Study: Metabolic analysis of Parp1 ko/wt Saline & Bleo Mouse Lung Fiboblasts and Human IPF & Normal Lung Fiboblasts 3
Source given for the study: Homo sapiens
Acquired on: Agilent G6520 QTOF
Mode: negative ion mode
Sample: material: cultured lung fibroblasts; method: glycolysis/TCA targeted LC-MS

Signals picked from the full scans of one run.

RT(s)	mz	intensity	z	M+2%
1030	357.087	1.6e3	-	-
1030	316.979	1.5e3	-	-
1030	384.963	1.4e3	-	-
1031	259.021	3.6e4	1	-
1031	519.049	1.8e3	-	-
1032	194.905	3.0e3	-	-
1032	146.044	2.7e3	-	-
1032	351.057	1.6e3	-	-
1033	356.989	2.0e3	-	-
1033	336.998	1.6e3	-	-
1035	606.072	2.3e4	1	6
1037	302.531	1.4e3	-	-
1038	322.043	5.0e3	-	-
1040	565.045	1.4e4	1	8
1043	425.080	3.4e3	1	-
1045	256.237	1.4e3	-	-
1050	346.055	3.0e4	1	3
1050	404.012	1.3e3	-	-
1052	275.088	2.7e3	-	-
1053	323.028	1.2e4	-	-
1053	121.029	2.1e3	-	-
1055	165.019	1.6e3	-	-
1059	984.004	1.4e3	-	-
1060	232.924	4.1e3	1	-
1065	112.936	1.4e3	-	-
1066	252.923	2.1e3	-	-
1067	234.914	4.3e3	-	-
1067	312.889	2.7e3	-	-
1068	330.903	1.3e3	-	-
1069	174.947	1.1e4	-	-
1069	176.938	1.7e3	-	-
1070	96.969	1.3e3	-	-
1080	288.908	1.5e3	-	-
1080	487.287	1.3e3	-	-
1084	261.057	2.0e3	-	-
1090	605.998	1.6e3	-	-
1091	116.927	1.6e3	-	-
1092	135.894	2.1e3	-	-
1092	780.027	1.6e3	-	-
1093	134.893	1.7e4	-	-
1093	136.891	7.4e3	1	-
1094	194.905	6.2e3	-	-
1094	256.235	1.5e3	-	-
1094	195.904	1.4e3	-	-
1095	136.931	1.3e3	-	-
1096	633.124	2.0e3	1	25
1097	611.142	3.2e4	1	15
1097	649.098	3.7e3	-	-
1097	959.981	1.5e3	-	-
1098	305.066	3.3e3	-	-
1100	1031.014	1.5e3	-	-
1103	362.049	1.2e4	1	-
1117	959.991	2.4e3	-	-
1121	605.996	2.0e3	-	-
1121	984.004	1.7e3	-	-
1125	343.071	4.7e3	1	-
1125	349.045	1.3e3	-	-
1128	347.038	4.1e4	1	-
1130	384.994	2.2e3	1	18
1131	959.991	1.6e3	-	-
1137	173.957	1.5e3	-	-
1137	959.980	1.3e3	-	-
1140	843.384	1.5e3	2	-
1151	116.025	1.8e3	-	-
1152	197.039	1.5e4	-	-
1152	193.033	1.6e3	-	-
1153	191.019	9.1e4	1	-
1153	111.008	5.0e3	1	-
1153	294.992	3.2e3	1	-
1154	173.005	3.3e3	-	-
1157	579.023	1.6e3	-	-
1161	129.019	2.9e3	-	-
1168	217.004	3.4e3	-	-
1168	984.006	1.5e3	-	-
1177	261.059	1.7e3	-	-
1183	959.993	2.5e3	-	-
1187	487.283	1.4e3	-	-
1195	426.020	4.3e3	-	-
1196	1176.230	1.5e3	1	-
1198	194.906	1.3e3	-	-
1200	487.283	1.6e3	-	-
1203	1042.046	1.3e3	-	-
1214	249.036	3.3e3	-	-
1220	984.010	1.3e3	-	-
1226	959.983	1.9e3	-	-
1228	338.990	2.9e3	-	-
1231	194.904	1.4e3	-	-
1243	174.954	2.2e3	-	-
1270	261.057	2.1e3	-	-
1282	174.957	1.5e3	-	-
1287	288.908	1.5e3	-	-
1288	959.985	1.8e3	-	-
1300	174.954	2.0e3	-	-
1307	248.972	1.8e3	-	-
1313	288.907	1.3e3	-	-
1314	174.956	2.3e3	-	-
1325	288.911	1.4e3	-	-
1328	217.001	2.4e3	-	-
1333	194.905	1.3e3	-	-
1336	174.952	2.2e3	-	-
1340	959.987	2.3e3	-	-
1340	487.284	1.5e3	-	-
1341	1062.017	3.1e3	1	-
1355	194.906	1.3e3	-	-
1363	176.044	1.4e3	-	-
1363	325.017	1.3e3	-	-
1365	330.916	1.3e3	-	-
1370	605.996	1.6e3	-	-
1373	174.954	2.4e3	-	-
1383	312.906	1.3e3	-	-
1412	210.930	4.6e3	-	-
1412	258.920	2.0e3	-	-
1422	248.971	1.4e3	-	-
1431	292.890	1.8e3	-	-
1433	157.122	1.3e3	-	-
1441	959.993	2.7e3	-	-
1444	288.908	1.8e3	-	-
1460	286.911	3.4e3	1	-
1470	285.099	1.5e3	-	-
1471	136.935	2.7e3	-	-
1484	248.971	1.4e3	-	-
1497	285.095	1.3e3	-	-
1499	194.905	1.6e3	-	-
1500	155.946	1.4e3	-	-
1505	998.009	1.4e3	1	-
1508	248.971	1.6e3	-	-
1511	881.023	2.7e3	1	-
1514	1176.232	1.5e3	1	-
1514	827.982	1.3e3	-	-
1536	209.933	1.4e3	-	-
1537	155.946	1.4e3	-	-
1538	233.922	1.5e3	-	-
1538	292.893	1.4e3	-	-
1539	959.994	2.3e3	-	-
1540	261.056	2.1e3	-	-
1540	292.890	1.5e3	-	-
1542	191.021	1.5e3	-	-
1544	780.027	1.6e3	-	-
1553	234.921	1.4e3	-	-
1554	285.099	1.4e3	-	-
1570	232.924	6.5e3	-	-
1571	261.055	1.8e3	-	-
1572	285.097	1.4e3	-	-
1577	176.045	1.6e3	-	-
1579	208.934	9.5e3	-	-
1582	261.056	1.9e3	-	-
1595	155.946	1.5e3	-	-
1599	154.946	1.2e4	-	-
1603	172.957	2.3e4	-	-
1604	174.955	2.7e3	-	-
1604	234.920	1.3e3	-	-
1606	288.908	1.8e3	-	-
1607	292.889	1.6e3	-	-
1608	173.957	2.9e3	-	-
1609	343.071	1.9e3	-	-
1610	261.056	2.3e3	-	-
1616	249.037	3.2e3	-	-
1616	286.909	2.2e3	-	-
1622	257.818	1.3e3	-	-
1624	487.283	2.1e3	-	-
1625	227.201	1.5e3	-	-
1626	265.148	1.5e3	-	-
1627	265.146	1.6e3	-	-
1628	174.959	1.6e3	-	-
1628	281.247	1.4e3	-	-
1629	235.181	2.3e3	-	-
1630	241.216	4.4e3	1	-
1630	256.235	4.0e3	-	-
1630	293.178	1.9e3	1	-
1631	311.167	8.8e3	1	8
1631	253.216	1.7e3	-	-
1631	297.153	1.4e3	-	-
1634	193.053	1.6e3	-	-
1636	286.912	1.6e3	-	-
1640	285.099	2.3e3	-	-
1643	288.911	1.3e3	-	-
1646	208.070	1.4e3	-	-
1648	645.448	2.0e3	-	-
1651	193.052	1.5e3	-	-
1655	248.043	1.3e3	-	-
1657	263.053	1.4e3	-	-
1662	673.478	1.4e3	-	-
1664	128.034	1.4e3	-	-
1670	193.053	1.7e3	-	-
1674	193.054	1.5e3	-	-
1677	293.177	1.4e3	-	-
1681	241.215	3.0e3	-	-
1682	136.933	1.4e3	-	-
1683	263.052	1.4e3	-	-
1688	807.990	2.6e3	-	-
1688	785.979	2.2e3	-	-
1689	581.956	1.3e3	-	-
1692	193.055	1.6e3	-	-
1699	274.052	1.3e3	-	-
1704	263.053	1.7e3	-	-
1708	261.056	4.3e3	-	-
1714	171.137	1.4e3	-	-
1715	1176.233	1.9e3	-	-
1719	227.201	1.6e3	-	-
1721	176.044	2.1e3	-	-
